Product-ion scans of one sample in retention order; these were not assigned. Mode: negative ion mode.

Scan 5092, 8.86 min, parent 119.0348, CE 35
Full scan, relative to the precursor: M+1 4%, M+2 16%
mz: 59.0135; int: 100

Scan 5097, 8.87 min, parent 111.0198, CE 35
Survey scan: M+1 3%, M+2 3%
mz: 52.6707; int: 31
mz: 59.7725; int: 34
mz: 61.8176; int: 32
mz: 62.0504; int: 34
mz: 79.7291; int: 38
mz: 96.2310; int: 36
mz: 111.0192; int: 100

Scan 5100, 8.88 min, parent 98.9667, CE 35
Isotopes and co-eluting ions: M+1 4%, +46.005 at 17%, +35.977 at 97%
mz: 51.9626; int: 18
mz: 59.0134; int: 67
mz: 60.9928; int: 100
mz: 96.0986; int: 16

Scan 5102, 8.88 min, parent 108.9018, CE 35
mz: 55.3992; int: 100
mz: 64.6733; int: 91
mz: 69.5418; int: 81
mz: 73.3514; int: 78
mz: 76.1250; int: 92
mz: 84.7234; int: 90
mz: 92.1231; int: 81
mz: 99.2666; int: 80
mz: 106.3904; int: 80

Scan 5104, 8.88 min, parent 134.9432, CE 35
mz: 51.0217; int: 52
mz: 59.0134; int: 100
mz: 85.0781; int: 68
mz: 112.9148; int: 70

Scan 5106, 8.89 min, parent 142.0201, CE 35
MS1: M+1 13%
mz: 50.0503; int: 3
mz: 59.0135; int: 100
mz: 60.0169; int: 24
mz: 75.0831; int: 3
mz: 99.9345; int: 3

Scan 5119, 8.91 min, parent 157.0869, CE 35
mz: 59.0135; int: 100

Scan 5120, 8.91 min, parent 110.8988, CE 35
mz: 55.4075; int: 84
mz: 57.9295; int: 81
mz: 67.3660; int: 78
mz: 76.4291; int: 100
mz: 84.1083; int: 88
mz: 97.1622; int: 82
mz: 98.7633; int: 82
mz: 108.5045; int: 79

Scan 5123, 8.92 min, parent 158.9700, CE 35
mz: 59.0135; int: 100
mz: 60.0168; int: 4
mz: 60.9927; int: 2
mz: 61.0176; int: 5

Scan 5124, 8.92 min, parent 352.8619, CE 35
mz: 59.0134; int: 100
mz: 63.9864; int: 28
mz: 116.9720; int: 66
mz: 149.9819; int: 36
mz: 177.8426; int: 31
mz: 194.2251; int: 27
mz: 231.2497; int: 27
mz: 307.8159; int: 29

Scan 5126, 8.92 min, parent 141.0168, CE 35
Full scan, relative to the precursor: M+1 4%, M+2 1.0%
mz: 59.0135; int: 100

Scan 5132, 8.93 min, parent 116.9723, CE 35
mz: 59.0134; int: 100
mz: 73.0290; int: 42
mz: 83.9177; int: 30
mz: 89.8758; int: 38
mz: 99.9253; int: 40

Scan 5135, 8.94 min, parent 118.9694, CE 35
mz: 59.0135; int: 100

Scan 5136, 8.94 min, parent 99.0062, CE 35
mz: 58.3753; int: 18
mz: 59.0134; int: 73
mz: 60.9927; int: 100
mz: 62.5816; int: 16
mz: 66.1726; int: 19
mz: 66.6191; int: 17
mz: 81.1260; int: 16
mz: 88.6321; int: 19

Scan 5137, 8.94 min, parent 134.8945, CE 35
mz: 59.0134; int: 56
mz: 70.9927; int: 30
mz: 76.9647; int: 39
mz: 79.9866; int: 32
mz: 82.0600; int: 31
mz: 83.9989; int: 36
mz: 90.8940; int: 35
mz: 99.9254; int: 67
mz: 134.8941; int: 100

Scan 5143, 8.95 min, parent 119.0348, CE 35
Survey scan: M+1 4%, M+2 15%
mz: 59.0135; int: 100

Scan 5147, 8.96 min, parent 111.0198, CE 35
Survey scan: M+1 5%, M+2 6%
mz: 55.9754; int: 69
mz: 56.1553; int: 69
mz: 56.8608; int: 67
mz: 76.2575; int: 64
mz: 79.1892; int: 64
mz: 89.1882; int: 67
mz: 103.4656; int: 71
mz: 107.4134; int: 70
mz: 111.0194; int: 100

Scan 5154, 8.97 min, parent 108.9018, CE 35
mz: 53.5732; int: 84
mz: 55.0545; int: 80
mz: 58.9525; int: 100
mz: 65.5846; int: 77
mz: 66.3637; int: 79

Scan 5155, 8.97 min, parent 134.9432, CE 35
mz: 59.0134; int: 100
mz: 92.0250; int: 60
mz: 99.9252; int: 96
mz: 107.8817; int: 49
mz: 127.9838; int: 57

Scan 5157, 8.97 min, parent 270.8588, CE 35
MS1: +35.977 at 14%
mz: 59.0133; int: 100
mz: 142.1378; int: 70
mz: 221.0448; int: 73
mz: 238.1493; int: 70
mz: 259.8086; int: 80

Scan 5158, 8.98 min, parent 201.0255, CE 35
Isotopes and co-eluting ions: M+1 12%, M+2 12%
mz: 59.0135; int: 100
mz: 149.9985; int: 21
mz: 150.0050; int: 17
mz: 150.0236; int: 16
mz: 176.0229; int: 14
mz: 188.0619; int: 16
mz: 194.1334; int: 16

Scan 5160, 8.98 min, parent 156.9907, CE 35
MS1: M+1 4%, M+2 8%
mz: 59.0135; int: 100

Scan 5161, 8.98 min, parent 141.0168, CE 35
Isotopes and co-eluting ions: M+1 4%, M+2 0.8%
mz: 59.0135; int: 100

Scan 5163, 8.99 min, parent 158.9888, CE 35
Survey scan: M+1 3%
mz: 59.0135; int: 100
mz: 60.0168; int: 3
mz: 61.0176; int: 4

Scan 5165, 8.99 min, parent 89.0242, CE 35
mz: 62.9975; int: 46
mz: 64.9756; int: 49
mz: 75.0099; int: 49
mz: 89.0238; int: 100

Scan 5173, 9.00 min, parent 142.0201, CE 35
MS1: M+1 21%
mz: 59.0135; int: 100
mz: 60.0168; int: 22
mz: 69.9209; int: 4
mz: 87.9620; int: 3
mz: 88.0313; int: 4

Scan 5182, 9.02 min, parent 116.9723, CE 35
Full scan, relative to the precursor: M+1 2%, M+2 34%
mz: 59.0133; int: 100
mz: 64.9089; int: 28
mz: 105.1162; int: 29

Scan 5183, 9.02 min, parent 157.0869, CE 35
mz: 59.0135; int: 100

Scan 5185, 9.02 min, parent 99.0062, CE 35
mz: 51.0758; int: 29
mz: 57.8958; int: 27
mz: 59.0134; int: 93
mz: 60.9926; int: 100
mz: 65.9068; int: 28
mz: 78.9348; int: 30

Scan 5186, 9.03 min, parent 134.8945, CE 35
mz: 59.0134; int: 60
mz: 85.0913; int: 31
mz: 134.8940; int: 100

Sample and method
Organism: Vibrio cholerae
Acquired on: Thermo Fusion Orbitrap
Run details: strain: N16961 background; material: bacterial cells; method: hilic neg; factor: mutanat; sample source: Bacterial origin
Study: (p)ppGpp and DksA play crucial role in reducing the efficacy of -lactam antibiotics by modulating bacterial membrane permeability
